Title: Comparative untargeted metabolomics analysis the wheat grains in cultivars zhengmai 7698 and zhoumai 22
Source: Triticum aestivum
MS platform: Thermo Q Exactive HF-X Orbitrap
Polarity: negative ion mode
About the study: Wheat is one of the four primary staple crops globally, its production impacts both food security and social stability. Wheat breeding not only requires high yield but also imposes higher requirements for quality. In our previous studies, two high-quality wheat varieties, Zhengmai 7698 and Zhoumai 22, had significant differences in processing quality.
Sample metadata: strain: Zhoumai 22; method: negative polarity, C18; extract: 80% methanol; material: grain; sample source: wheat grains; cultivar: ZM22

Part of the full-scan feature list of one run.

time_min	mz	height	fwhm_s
5.81	356.2082	2.3e6	4
5.81	443.1539	1.9e6	4
5.81	355.0843	1.7e6	5
5.82	195.1385	6.9e6	4
5.82	138.0187	3.8e6	4
5.82	179.0118	2.4e6	49
5.82	173.0020	2.3e6	53
5.82	227.0130	2.2e6	33
5.82	405.2135	1.4e6	4
5.83	248.9792	5.8e6	5
5.83	333.1557	2.6e6	4
5.83	260.9796	2.1e6	35
5.83	364.9884	1.5e6	23
5.84	201.1128	5.1e6	5
5.84	197.0025	4.6e6	54
5.84	345.0544	4.6e6	4
5.84	581.3552	3.3e6	8
5.84	765.3561	2.9e6	21
5.84	193.0080	2.5e6	23
5.84	419.1667	2.5e6	2
5.84	413.0425	2.3e6	5
5.84	271.0501	2.2e6	4
5.84	169.0863	2.2e6	4
5.84	357.1922	1.9e6	15
5.84	625.3454	1.4e6	3
5.84	433.0321	1.4e6	15
5.84	279.0259	1.3e6	17
5.84	237.0351	1.3e6	5
5.85	220.9840	6.5e6	42
5.85	190.9926	4.3e6	31
5.85	377.2809	4.2e6	6
5.85	883.2288	3.5e6	5
5.85	140.9947	3.4e6	39
5.85	304.9855	3.3e6	60
5.85	297.0165	2.8e6	50
5.85	185.0023	2.5e6	45
5.85	169.1226	2.5e6	3
5.85	213.0139	1.9e6	27
5.85	181.0072	1.8e6	23
5.86	367.0020	4.5e6	67
